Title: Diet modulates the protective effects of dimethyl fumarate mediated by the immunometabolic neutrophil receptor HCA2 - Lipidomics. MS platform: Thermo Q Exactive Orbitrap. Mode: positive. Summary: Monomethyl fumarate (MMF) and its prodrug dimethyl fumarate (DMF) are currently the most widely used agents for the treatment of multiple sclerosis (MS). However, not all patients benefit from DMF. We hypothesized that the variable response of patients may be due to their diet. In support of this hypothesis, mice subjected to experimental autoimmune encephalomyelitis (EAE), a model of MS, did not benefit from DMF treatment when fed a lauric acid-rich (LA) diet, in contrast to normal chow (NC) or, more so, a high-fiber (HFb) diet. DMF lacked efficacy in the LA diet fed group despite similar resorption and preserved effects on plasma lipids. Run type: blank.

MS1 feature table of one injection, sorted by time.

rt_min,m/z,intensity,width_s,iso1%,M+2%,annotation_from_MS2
21.28,916.835,4.4e4,21,-,-,
21.31,884.631,4.2e4,39,-,-,
21.31,645.652,4.2e4,66,-,-,
21.33,473.399,5.1e4,1012,-,-,
21.33,730.695,4.0e4,84,-,-,
21.35,1462.900,7.2e4,5,98,-,
21.35,2906.761,5.6e4,7,130,-,
21.35,968.851,3.7e4,20,-,-,
21.35,2921.814,3.5e4,5,116,-,
21.37,1015.852,7.6e4,12,75,-,
21.37,2547.668,5.7e4,6,-,-,
21.37,1499.411,5.4e4,6,130,-,
21.37,523.452,4.5e4,167,-,-,
21.40,1010.896,6.8e4,10,61,-,
21.42,904.832,7.3e5,13,63,-,TG 54:2; C57H106O6 [M+NH4]+
21.42,909.788,5.2e5,13,58,-,
21.42,1537.418,1.1e5,4,-,-,
21.42,605.551,8.8e4,16,40,-,
21.42,1538.918,6.4e4,5,-,-,
21.42,635.577,5.6e4,156,-,-,
21.42,1544.944,4.2e4,8,-,-,
21.42,539.447,3.9e4,153,-,-,
21.44,852.802,7.9e5,11,58,18,
21.44,878.817,6.5e5,13,53,-,TG 52:1; C55H104O6 [M+NH4]+
21.44,857.757,5.5e5,11,61,18,
21.44,883.772,4.1e5,13,60,-,
21.44,930.849,1.5e5,17,67,-,
21.44,579.535,1.3e5,13,37,-,
21.44,1574.429,9.2e4,5,110,-,
21.44,1575.930,6.9e4,8,-,-,
21.44,1573.431,3.7e4,6,-,-,
21.46,935.804,1.1e5,16,60,-,
21.48,1610.939,6.5e4,7,109,-,
21.50,1649.447,1.0e5,6,57,-,
21.52,1685.457,9.9e4,4,107,-,
21.52,1685.958,8.0e4,6,134,-,
21.52,691.640,4.9e4,91,-,-,
21.52,982.865,4.8e4,20,-,-,
21.55,671.574,6.9e4,11,41,-,
21.55,1724.963,4.8e4,7,-,-,
21.57,871.774,1.6e5,15,68,26,
21.57,475.129,9.3e4,623,-,-,
21.57,1841.516,5.1e4,5,75,-,
21.57,1841.017,4.6e4,5,-,-,
21.57,673.684,3.9e4,62,-,-,
21.60,866.818,2.8e5,14,53,18,
21.60,892.834,2.3e5,14,58,-,
21.60,717.734,1.3e5,73,62,-,
21.60,897.789,1.2e5,15,-,-,
21.60,918.851,1.1e5,15,72,-,
21.60,276.196,8.4e4,1010,-,-,
21.60,369.351,5.8e4,66,-,-,
21.60,1879.027,5.8e4,5,-,-,
21.60,1879.529,4.6e4,5,-,-,
21.60,910.871,4.6e4,17,-,-,
21.60,1795.486,4.4e4,5,163,-,
21.60,719.671,4.1e4,96,-,-,
21.60,927.909,4.0e4,113,-,-,
21.60,565.537,3.8e4,950,-,-,
21.60,996.880,3.6e4,14,68,-,
21.62,1954.046,5.9e4,8,-,-,
21.62,757.724,5.7e4,85,66,-,
21.62,1836.491,5.2e4,7,-,-,
21.62,899.880,3.5e4,92,-,-,
21.64,1872.503,9.8e4,5,-,-,
21.64,1989.055,9.3e4,4,79,-,
21.64,1952.545,8.1e4,5,-,-,
21.64,923.808,8.0e4,18,43,-,
21.64,1989.558,7.3e4,9,98,-,
21.66,774.798,5.3e4,92,-,-,
21.66,747.703,3.9e4,99,-,-,
21.69,1982.031,1.3e5,5,98,99,
21.69,2100.586,8.4e4,5,112,-,
21.69,2100.085,8.2e4,7,109,-,
21.69,2063.076,8.1e4,4,83,-,
21.69,1944.021,5.8e4,9,158,-,
21.69,1948.022,4.0e4,7,-,-,
21.71,932.865,2.4e5,15,63,-,
21.71,937.823,1.7e5,16,55,-,
21.71,1982.531,1.4e5,7,93,-,
21.71,745.766,1.0e5,86,68,-,
21.71,2175.099,7.7e4,7,-,-,
21.71,607.567,7.3e4,25,41,-,
21.71,2018.043,5.9e4,5,140,-,
21.71,829.859,5.2e4,119,-,-,
21.71,512.416,3.7e4,1050,-,-,
21.73,880.834,5.8e5,11,62,19,
21.73,906.851,4.4e5,15,60,-,
21.73,885.789,3.9e5,11,56,17,
21.73,911.804,2.9e5,15,65,-,
21.73,2174.603,7.6e4,8,-,-,
21.73,2212.111,7.1e4,7,90,-,
21.73,2055.551,6.8e4,7,172,-,
21.73,958.881,6.2e4,13,69,-,
21.73,2211.611,5.4e4,5,110,-,
21.73,785.755,4.9e4,84,-,-,
21.73,537.506,4.8e4,939,-,-,
21.73,371.163,4.6e4,381,-,-,
21.73,963.836,4.4e4,17,-,-,
21.75,339.154,1.4e5,791,-,-,
21.75,2092.563,7.2e4,7,137,-,
21.75,2286.136,7.0e4,5,-,-,
21.75,2248.621,6.3e4,5,-,-,
21.75,2250.623,5.0e4,5,-,-,
21.75,701.716,3.6e4,59,-,-,
21.77,2130.570,1.2e5,4,-,-,
21.77,2132.570,8.8e4,4,-,-,
21.77,773.798,8.2e4,98,-,-,
21.77,2322.645,7.7e4,5,83,-,
21.77,2286.630,7.1e4,5,-,-,
21.77,2322.143,5.7e4,7,120,-,
21.80,2167.578,1.2e5,7,133,-,
21.80,801.825,6.1e4,106,-,-,
21.80,2203.588,5.9e4,7,143,-,
21.80,873.864,4.7e4,73,-,-,
21.80,2397.156,4.1e4,7,-,-,
21.80,623.541,3.6e4,140,-,-,
21.80,841.819,3.5e4,78,-,-,
21.82,551.483,7.2e4,189,-,-,
21.82,2204.091,6.9e4,7,122,-,
21.82,579.515,6.2e4,206,-,-,
21.82,2434.673,5.8e4,5,-,-,
21.82,2240.599,5.8e4,5,158,-,
21.82,830.862,4.1e4,123,-,-,
21.84,2279.107,9.1e4,4,-,-,
21.84,858.893,3.5e4,116,-,-,
21.86,894.850,2.2e5,13,62,14,
21.86,899.807,1.3e5,12,-,-,
21.86,2316.617,8.0e4,7,-,-,
21.86,2352.628,7.6e4,7,120,-,
21.86,371.240,5.0e4,348,-,-,
21.86,802.829,4.4e4,80,-,-,
21.89,920.869,1.8e5,9,74,-,
21.89,925.821,1.4e5,13,73,-,
21.89,946.883,1.2e5,12,71,-,
21.89,951.840,8.7e4,15,54,-,
21.89,2389.136,4.3e4,5,163,-,
21.91,2428.149,7.0e4,4,69,-,
21.91,2428.646,6.2e4,5,-,-,
21.91,2426.641,5.2e4,7,-,-,
21.91,813.787,4.2e4,71,57,-,
21.93,902.895,5.3e4,78,-,-,
21.93,2500.669,3.9e4,8,126,-,
21.95,2538.178,6.1e4,4,74,56,
21.95,2538.675,5.3e4,7,-,-,
21.98,2575.685,4.5e4,5,102,54,
21.98,2576.178,4.5e4,9,84,-,
21.98,874.865,3.5e4,42,-,-,
22.00,908.866,4.7e5,11,59,16,TG 54:0; C57H110O6 [M+NH4]+
22.00,913.823,2.8e5,11,63,24,
22.00,2613.694,5.0e4,7,-,-,
22.02,934.884,2.4e5,13,74,-,
22.02,960.898,1.5e5,15,66,-,
22.02,965.853,9.7e4,15,66,-,
22.02,986.911,4.2e4,17,73,-,
22.04,939.837,1.8e5,13,65,-,
22.13,509.475,5.4e4,465,-,-,
22.13,561.505,4.3e4,269,-,-,
22.15,922.882,2.4e5,14,63,21,
22.15,948.900,1.9e5,12,63,-,
22.15,927.841,1.3e5,12,71,25,
22.15,953.854,1.2e5,14,64,-,
22.15,974.913,8.5e4,14,81,-,
22.18,901.893,7.9e4,85,-,-,
22.18,979.870,4.9e4,14,70,-,
22.29,936.898,2.8e5,13,61,20,
22.29,941.855,1.6e5,13,73,27,
22.29,962.914,1.4e5,13,72,-,
22.29,967.870,9.7e4,13,63,-,
22.29,988.928,8.1e4,13,66,-,
22.29,857.863,6.3e4,86,-,-,
22.29,993.884,5.4e4,13,60,-,
22.31,885.896,1.0e5,121,-,-,
22.31,869.846,8.7e4,478,48,-,
22.38,955.870,9.4e4,13,66,-,
22.40,950.913,1.5e5,14,69,25,
22.40,976.928,8.3e4,13,77,-,
22.40,930.927,6.1e4,106,-,-,
22.40,434.901,5.7e4,656,-,-,
22.40,981.887,5.0e4,15,64,-,
22.40,955.941,4.6e4,142,-,-,
22.51,929.924,9.0e4,104,-,-,
22.53,1014.020,5.2e4,166,-,-,
22.55,941.960,1.2e5,163,-,-,
22.55,990.943,5.0e4,15,67,-,
22.55,915.938,3.7e4,140,-,-,
22.58,964.929,1.5e5,12,61,17,
22.58,969.885,8.1e4,12,54,-,
22.60,886.904,6.9e4,116,-,-,
22.63,957.956,8.2e4,119,-,-,
22.65,983.899,4.2e4,12,56,-,
22.65,897.880,3.9e4,135,-,-,
22.67,978.944,5.6e4,16,79,-,
22.69,927.803,3.7e4,179,-,-,
22.74,983.973,3.9e4,164,-,-,
22.78,383.331,1.8e5,1191,-,-,
22.78,583.879,6.3e4,788,-,-,
22.78,999.027,5.7e4,207,-,-,
22.80,942.964,9.0e4,156,-,-,
22.80,828.810,8.3e4,830,-,-,
